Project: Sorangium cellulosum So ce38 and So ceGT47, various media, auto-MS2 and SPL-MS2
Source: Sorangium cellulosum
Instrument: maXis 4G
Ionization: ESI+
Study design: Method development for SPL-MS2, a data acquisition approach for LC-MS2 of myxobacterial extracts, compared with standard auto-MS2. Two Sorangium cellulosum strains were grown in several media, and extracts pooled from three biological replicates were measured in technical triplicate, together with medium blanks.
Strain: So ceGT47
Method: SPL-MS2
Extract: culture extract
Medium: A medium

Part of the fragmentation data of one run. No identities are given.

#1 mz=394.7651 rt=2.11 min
(175.119 59) / (185.165 88) / (198.124 46) / (213.087 19) / (213.161 19) / (216.098 19) / (226.119 100) / (230.115 20) / (239.151 21) / (240.134 52) / (241.081 23) / (258.110 22) / (286.187 61) / (303.214 53) / (310.105 19) / (323.842 25) / (324.175 28) / (327.130 49) / (328.114 21) / (355.163 57) / (379.202 47) / (379.695 72) / (380.195 25) / (388.206 21)

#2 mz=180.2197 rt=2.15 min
(180.102 100)

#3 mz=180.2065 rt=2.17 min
(180.102 100)

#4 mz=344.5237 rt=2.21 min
(182.132 12) / (185.163 12) / (195.076 19) / (197.128 19) / (200.143 19) / (228.133 18) / (230.114 100) / (231.116 18) / (246.181 56) / (247.182 14) / (263.155 12) / (300.175 12) / (323.842 13) / (325.189 31) / (327.660 14) / (329.181 13) / (333.181 16) / (337.215 15)

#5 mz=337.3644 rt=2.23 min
(169.098 4) / (173.129 36) / (174.133 5) / (183.113 9) / (185.165 21) / (186.123 4) / (201.123 20) / (211.144 4) / (226.122 4) / (228.172 10) / (244.129 16) / (254.186 6) / (261.156 100) / (262.158 15) / (267.184 3) / (282.180 6) / (313.187 4) / (329.220 4)

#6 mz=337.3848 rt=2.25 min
(173.129 14) / (183.114 8) / (185.166 17) / (201.124 19) / (213.160 5) / (226.117 5) / (228.171 24) / (244.130 15) / (254.186 7) / (261.156 100) / (262.159 12) / (282.181 10) / (327.955 6) / (328.202 6) / (333.849 6)

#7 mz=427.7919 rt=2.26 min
(185.165 100) / (198.123 38) / (213.160 30) / (216.098 30) / (226.118 88) / (229.130 51) / (246.157 60) / (309.178 30) / (327.132 40) / (356.857 26) / (357.191 32) / (368.204 28) / (385.230 30) / (402.209 28) / (420.214 40) / (421.217 30)

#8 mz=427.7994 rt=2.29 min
(185.165 100) / (198.124 44) / (226.119 61) / (309.179 39) / (324.843 28) / (342.214 54) / (355.163 40) / (357.191 34) / (368.206 38) / (373.700 34) / (402.208 48) / (403.892 38) / (418.239 43) / (420.208 37)

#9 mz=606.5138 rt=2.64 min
(357.223 11) / (360.200 7) / (396.204 13) / (400.267 15) / (405.730 11) / (405.980 11) / (426.245 12) / (451.260 7) / (457.213 7) / (458.218 7) / (474.242 13) / (474.942 7) / (500.763 8) / (504.738 10) / (505.238 7) / (513.274 11) / (521.789 14) / (522.290 10) / (524.193 19) / (527.292 17) / (548.801 10) / (549.297 8) / (557.308 100) / (557.810 68) / (558.313 23) / (561.758 8) / (562.255 12) / (562.756 9) / (563.258 7) / (570.765 10) / (571.267 11) / (583.776 7) / (587.323 13) / (597.770 27) / (598.272 16) / (598.765 8)

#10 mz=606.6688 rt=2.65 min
(289.838 8) / (357.221 8) / (361.196 7) / (396.204 10) / (400.265 20) / (405.982 9) / (406.233 7) / (413.218 8) / (416.882 12) / (417.217 11) / (426.247 9) / (474.239 20) / (474.939 9) / (496.233 7) / (499.259 12) / (500.768 8) / (504.738 14) / (505.240 9) / (521.791 9) / (522.287 8) / (524.194 19) / (527.292 12) / (548.303 11) / (548.796 16) / (549.300 12) / (557.309 100) / (557.811 63) / (558.309 20) / (561.759 19) / (562.259 11) / (570.760 8) / (583.775 8) / (587.326 12) / (591.783 7) / (597.772 35) / (598.270 14)

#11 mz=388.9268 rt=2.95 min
(166.061 23) / (190.101 6) / (207.125 42) / (208.128 5) / (217.109 9) / (219.150 29) / (220.152 12) / (228.113 17) / (235.119 100) / (236.121 12) / (273.134 57) / (274.137 12) / (290.196 4) / (296.122 15) / (301.128 34) / (302.132 8) / (311.115 5) / (319.138 8) / (334.188 8)

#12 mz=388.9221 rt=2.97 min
(162.103 5) / (166.061 21) / (207.124 32) / (208.125 6) / (219.149 23) / (228.113 14) / (235.120 100) / (236.123 15) / (273.135 40) / (274.135 10) / (279.098 7) / (296.123 12) / (301.129 39) / (302.133 11) / (305.168 5) / (311.114 4) / (319.140 6) / (333.219 5) / (334.185 7) / (341.203 5) / (365.187 5) / (366.195 4) / (373.203 7) / (374.709 5) / (383.879 8)

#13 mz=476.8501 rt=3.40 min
(215.138 24) / (226.118 17) / (233.165 100) / (234.168 21) / (261.159 60) / (307.176 17) / (340.858 32) / (343.689 18) / (355.190 18) / (355.892 59) / (356.225 25) / (356.856 19) / (443.916 17) / (450.735 35) / (452.918 72) / (453.252 41) / (464.243 18) / (467.261 26)

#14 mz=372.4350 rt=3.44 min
(159.115 9) / (173.129 10) / (185.092 10) / (187.108 14) / (201.123 14) / (226.154 19) / (244.166 100) / (245.169 12) / (300.190 17) / (301.191 6) / (313.185 7) / (331.196 69) / (332.202 17) / (336.843 6) / (340.181 12) / (341.184 8) / (355.895 14) / (356.227 6)

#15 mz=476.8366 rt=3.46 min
(199.181 68) / (200.185 7) / (227.175 45) / (228.133 5) / (233.164 15) / (236.092 12) / (249.160 23) / (253.119 100) / (254.125 4) / (277.154 16) / (366.201 7) / (412.186 4)

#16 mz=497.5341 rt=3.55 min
(165.055 13) / (182.082 51) / (185.093 14) / (237.123 16) / (242.114 12) / (253.166 100) / (254.170 19) / (265.119 18) / (268.173 10) / (270.192 71) / (283.129 51) / (284.133 13) / (315.166 19) / (325.151 15) / (333.208 14) / (341.265 31) / (347.205 26) / (347.706 10) / (348.155 18) / (352.234 15) / (369.261 55) / (370.263 10) / (374.725 12) / (383.732 14) / (384.232 9) / (388.724 9) / (397.728 24) / (398.231 13) / (416.212 12) / (441.950 40) / (442.285 21) / (466.252 12) / (479.261 28) / (479.762 14)

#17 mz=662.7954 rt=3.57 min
(185.165 66) / (186.167 15) / (199.145 19) / (213.160 100) / (216.134 33) / (243.145 29) / (246.145 85) / (310.212 35) / (312.227 25) / (345.214 16) / (371.240 25) / (409.279 19) / (419.779 19) / (420.278 15) / (433.776 22) / (458.273 28) / (469.308 17) / (476.317 21) / (483.310 38) / (483.809 17) / (485.257 35) / (506.811 30) / (507.311 27) / (525.854 24) / (526.352 34) / (532.846 21) / (555.354 23) / (556.346 66) / (556.844 48) / (557.343 22) / (575.391 30) / (575.885 19) / (589.387 31) / (589.889 38) / (605.878 31) / (654.413 16)

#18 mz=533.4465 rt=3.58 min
(183.150 7) / (199.108 30) / (211.144 8) / (221.104 8) / (227.103 35) / (228.108 7) / (231.097 11) / (239.113 22) / (249.097 16) / (257.124 58) / (258.127 7) / (259.093 27) / (266.124 11) / (340.185 8) / (350.146 12) / (356.145 65) / (357.145 8) / (358.160 26) / (367.173 20) / (368.156 28) / (385.183 19) / (417.213 9) / (426.215 11) / (426.719 9) / (427.216 13) / (455.213 35) / (456.216 7) / (467.733 29) / (468.234 18) / (468.735 6) / (469.229 11) / (471.242 6) / (476.740 100) / (477.241 68) / (477.743 17) / (498.267 19)

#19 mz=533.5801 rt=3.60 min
(199.108 14) / (211.145 11) / (227.103 30) / (239.113 16) / (242.152 8) / (249.099 10) / (257.125 54) / (259.093 17) / (342.207 11) / (347.198 9) / (350.145 9) / (355.885 8) / (356.144 57) / (357.147 11) / (358.160 26) / (367.172 13) / (368.156 19) / (385.182 14) / (417.211 13) / (426.217 8) / (427.217 13) / (441.950 14) / (442.283 11) / (452.756 9) / (455.212 33) / (456.216 9) / (467.735 31) / (468.233 24) / (468.737 12) / (476.740 100) / (477.241 60) / (477.742 24) / (489.273 9) / (497.271 13) / (497.773 10) / (498.265 14)

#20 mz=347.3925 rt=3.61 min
(185.104 9) / (225.172 8) / (233.128 6) / (244.097 11) / (261.122 22) / (303.145 100) / (304.148 23) / (305.148 5) / (320.171 39) / (321.175 10) / (322.179 6)

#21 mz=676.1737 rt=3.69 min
(197.130 6) / (199.181 9) / (211.145 8) / (213.159 5) / (217.119 7) / (227.176 22) / (233.130 7) / (269.161 9) / (279.134 100) / (280.138 9) / (296.198 15) / (310.212 5) / (314.206 11) / (325.187 10) / (326.181 5) / (341.145 5) / (365.213 8) / (366.165 28) / (383.227 11) / (384.230 7) / (401.239 13) / (417.170 7) / (427.223 7) / (453.200 7) / (454.200 5) / (462.711 7) / (471.712 6) / (499.263 6) / (561.264 7) / (569.776 72) / (570.277 50) / (570.780 25) / (626.318 12) / (640.844 6) / (643.341 5)

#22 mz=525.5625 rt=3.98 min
(171.150 13) / (199.145 17) / (213.124 10) / (217.134 21) / (219.134 8) / (245.128 25) / (252.135 10) / (264.146 15) / (292.140 40) / (303.164 100) / (304.165 8) / (317.161 54) / (317.661 18) / (318.164 9) / (344.196 13) / (345.199 12) / (352.697 29) / (353.196 9) / (361.197 37) / (366.696 24) / (367.198 16) / (389.193 88) / (390.196 27) / (402.216 12) / (426.224 27) / (426.724 17) / (427.225 8) / (445.252 8) / (453.240 8) / (463.253 20) / (464.259 9) / (486.247 8) / (508.264 14) / (519.274 7) / (520.825 9) / (521.329 11)

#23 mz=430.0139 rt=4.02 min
(215.140 10) / (248.174 21) / (253.166 100) / (254.168 15) / (270.191 39) / (271.195 16) / (279.180 12) / (296.209 9) / (296.696 11) / (318.147 15) / (341.266 18) / (352.234 23) / (374.868 12) / (400.263 10) / (426.280 11)

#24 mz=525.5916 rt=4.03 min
(171.151 14) / (195.101 6) / (199.145 20) / (213.124 7) / (217.135 15) / (219.135 15) / (235.118 10) / (245.128 26) / (246.131 8) / (249.123 11) / (252.135 12) / (264.144 17) / (274.131 8) / (277.118 8) / (292.140 32) / (293.143 8) / (303.163 100) / (304.165 12) / (317.161 52) / (317.662 21) / (318.162 10) / (344.197 12) / (352.697 20) / (353.200 10) / (361.198 30) / (362.201 9) / (366.696 25) / (367.196 16) / (389.193 75) / (390.195 12) / (426.223 32) / (426.724 19) / (427.231 7) / (463.253 14) / (486.240 7) / (508.265 18)

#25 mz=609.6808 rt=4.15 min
(185.129 17) / (242.114 6) / (258.146 5) / (271.139 4) / (276.155 7) / (285.156 4) / (313.150 7) / (330.180 5) / (332.196 9) / (344.156 4) / (374.865 6) / (375.224 9) / (406.169 6) / (415.191 6) / (435.229 6) / (435.732 5) / (441.209 11) / (443.734 100) / (444.236 50) / (444.737 15) / (445.237 4) / (446.259 8) / (484.250 5) / (487.934 6) / (488.266 5) / (496.281 5) / (512.246 22) / (513.249 4) / (517.269 35) / (517.768 22) / (518.271 7) / (557.777 5) / (568.798 11) / (569.301 6) / (573.814 5) / (574.316 8)

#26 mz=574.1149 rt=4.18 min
(209.103 16) / (211.146 7) / (212.103 45) / (213.088 10) / (227.067 10) / (230.114 18) / (244.093 21) / (261.119 52) / (262.122 12) / (266.124 14) / (280.167 13) / (281.179 9) / (294.120 10) / (296.125 7) / (298.175 19) / (308.171 89) / (309.174 15) / (323.134 10) / (324.118 22) / (341.145 62) / (342.148 15) / (351.213 22) / (352.214 7) / (358.172 100) / (359.176 18) / (379.209 84) / (380.211 22) / (381.237 6) / (393.248 6) / (395.234 7) / (411.260 8) / (447.269 8) / (471.257 6) / (476.260 15) / (477.259 7) / (561.347 8)

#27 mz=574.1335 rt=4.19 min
(209.105 9) / (211.144 11) / (212.103 30) / (213.087 9) / (226.082 8) / (227.066 14) / (230.114 8) / (244.094 18) / (260.104 8) / (261.120 52) / (266.125 15) / (280.169 9) / (290.160 10) / (294.118 10) / (296.122 7) / (296.195 7) / (308.172 74) / (309.173 11) / (313.151 10) / (324.118 21) / (329.687 9) / (341.146 60) / (351.213 24) / (358.172 99) / (359.175 31) / (374.867 17) / (375.201 16) / (376.232 8) / (379.209 100) / (380.212 18) / (381.214 7) / (411.258 7) / (476.260 15) / (481.254 8) / (545.280 8) / (561.792 9)

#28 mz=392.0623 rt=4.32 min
(198.125 9) / (199.162 7) / (199.181 43) / (200.184 9) / (211.145 6) / (213.160 8) / (226.085 5) / (226.118 23) / (227.067 12) / (227.176 100) / (228.179 21) / (243.110 12) / (244.093 13) / (261.120 11) / (281.221 6) / (324.120 14) / (324.228 6) / (325.228 5) / (326.243 35) / (327.247 12) / (339.203 5) / (341.145 26) / (342.147 6) / (358.171 13) / (359.177 6) / (370.703 8) / (380.887 4)

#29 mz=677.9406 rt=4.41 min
(213.163 4) / (252.132 5) / (254.149 8) / (271.060 5) / (323.207 12) / (332.182 4) / (351.203 26) / (352.205 5) / (369.214 8) / (433.113 9) / (434.114 3) / (451.232 3) / (466.265 100) / (467.268 25) / (468.270 3) / (556.790 3) / (563.354 12) / (564.303 3) / (564.356 5) / (638.334 3) / (639.005 3) / (658.359 3) / (676.339 6)

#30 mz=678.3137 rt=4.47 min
(252.134 3) / (254.150 7) / (323.207 8) / (341.217 4) / (351.202 27) / (352.205 6) / (369.212 9) / (466.265 100) / (467.267 19) / (563.354 8) / (676.343 7)

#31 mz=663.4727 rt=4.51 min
(183.149 8) / (199.108 10) / (211.145 10) / (221.129 9) / (227.103 28) / (239.114 12) / (249.124 8) / (280.129 12) / (340.187 12) / (356.145 29) / (357.148 10) / (417.210 13) / (427.218 8) / (455.214 23) / (458.729 15) / (467.734 24) / (468.238 10) / (469.228 17) / (473.754 8) / (474.253 8) / (515.270 11) / (518.234 24) / (519.240 10) / (524.276 27) / (524.778 13) / (568.296 14) / (597.811 7) / (598.289 17) / (598.788 20) / (599.285 14) / (607.295 100) / (607.797 57) / (608.298 27) / (608.799 9) / (646.291 13) / (655.330 15)

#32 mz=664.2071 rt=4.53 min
(199.108 11) / (211.145 9) / (227.103 21) / (239.114 8) / (249.124 8) / (259.092 7) / (280.129 9) / (340.186 8) / (356.145 28) / (358.159 8) / (417.211 8) / (445.722 8) / (453.737 7) / (455.213 20) / (458.729 13) / (459.231 10) / (467.734 21) / (468.235 10) / (469.228 13) / (500.223 8) / (515.269 9) / (518.234 24) / (524.275 16) / (524.777 11) / (541.770 7) / (568.297 13) / (597.810 9) / (598.290 12) / (598.787 20) / (599.286 9) / (607.295 100) / (607.797 60) / (608.298 31) / (646.295 14) / (655.330 9) / (655.825 9)

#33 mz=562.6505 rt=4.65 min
(187.108 100) / (188.111 10) / (201.124 13) / (217.136 9) / (229.118 39) / (235.106 3) / (245.129 11) / (246.132 3) / (263.140 4) / (277.116 3) / (326.170 5) / (330.180 6) / (334.176 47) / (335.179 10) / (336.178 3) / (376.186 12) / (388.149 5) / (427.235 3) / (437.231 3) / (493.303 3) / (496.275 4) / (545.272 6) / (545.599 3) / (546.281 3)

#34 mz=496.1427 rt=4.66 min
(187.108 7) / (197.129 10) / (199.144 9) / (209.092 12) / (215.138 13) / (226.119 51) / (231.097 6) / (231.171 30) / (232.174 7) / (235.144 100) / (236.147 32) / (241.083 6) / (243.144 34) / (249.123 71) / (250.126 10) / (259.091 19) / (260.096 6) / (263.139 44) / (264.142 18) / (268.164 6) / (277.118 34) / (278.119 8) / (286.176 10) / (314.221 6) / (325.186 8) / (334.176 8) / (339.203 10) / (342.213 12) / (354.168 7) / (356.228 6) / (357.176 8) / (359.264 8) / (362.209 8) / (367.194 7) / (406.160 22) / (473.306 10)

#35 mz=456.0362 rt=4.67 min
(169.099 27) / (187.144 39) / (188.146 13) / (197.129 49) / (211.108 14) / (211.145 12) / (215.139 57) / (226.117 15) / (228.171 24) / (229.156 17) / (235.145 12) / (244.128 12) / (249.123 15) / (251.149 20) / (253.165 37) / (254.152 12) / (281.197 16) / (282.181 37) / (284.170 14) / (286.151 55) / (287.148 12) / (288.206 12) / (292.680 100) / (293.181 51) / (303.177 12) / (324.200 17) / (325.119 13) / (342.145 15) / (342.215 13) / (355.157 14) / (359.240 28) / (416.259 37) / (421.254 31) / (428.228 13) / (436.731 23) / (438.279 31)

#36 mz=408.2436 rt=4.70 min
(166.087 47) / (186.092 15) / (197.129 36) / (198.112 21) / (198.131 11) / (225.123 27) / (232.098 25) / (233.165 11) / (243.134 100) / (244.113 9) / (244.137 16) / (279.170 72) / (280.172 18) / (305.158 9) / (345.181 13) / (391.184 14) / (391.209 7)

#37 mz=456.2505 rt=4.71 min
(169.098 31) / (187.145 42) / (197.130 70) / (198.131 19) / (211.144 28) / (215.139 52) / (251.151 33) / (253.165 36) / (271.181 17) / (282.182 33) / (284.165 15) / (286.151 58) / (287.152 21) / (292.680 100) / (293.180 55) / (295.060 57) / (300.207 15) / (303.179 20) / (310.209 14) / (313.238 16) / (324.200 24) / (359.172 24) / (359.240 28) / (364.238 22) / (383.228 21) / (393.258 14) / (399.236 21) / (410.286 15) / (416.262 36) / (421.256 46) / (436.731 22) / (438.281 36)

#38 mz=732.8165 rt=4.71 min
(169.135 5) / (185.166 12) / (197.130 9) / (211.144 6) / (213.160 52) / (214.164 5) / (243.132 5) / (269.162 5) / (325.189 14) / (326.183 6) / (326.243 11) / (412.144 6) / (427.228 6) / (438.269 6) / (462.711 6) / (471.718 6) / (514.261 8) / (552.759 5) / (560.765 5) / (561.266 9) / (561.767 6) / (569.777 100) / (570.278 69) / (570.778 31) / (571.276 8) / (584.350 6) / (585.296 9) / (611.279 5) / (626.318 60) / (626.818 50) / (627.323 21) / (639.237 5) / (654.316 5) / (674.340 5) / (700.322 12) / (701.329 6)

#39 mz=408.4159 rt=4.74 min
(166.086 21) / (186.092 13) / (197.129 15) / (198.114 7) / (198.130 7) / (225.124 21) / (232.096 10) / (233.162 8) / (243.134 100) / (244.136 13) / (279.170 48) / (280.172 11) / (345.180 14) / (346.183 8) / (390.201 6) / (391.184 19) / (396.227 6)

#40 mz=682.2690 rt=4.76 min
(198.087 28) / (199.180 100) / (200.182 42) / (203.065 36) / (217.080 33) / (227.177 51) / (229.119 32) / (230.077 43) / (230.115 31) / (285.122 34) / (331.123 36) / (335.675 48) / (342.204 31) / (344.189 57) / (401.702 35) / (411.245 37) / (418.155 30) / (482.243 36) / (512.240 30) / (566.282 28) / (570.777 36) / (579.295 31) / (579.791 45) / (580.301 30) / (632.318 34) / (643.816 51) / (644.318 85) / (671.349 30)
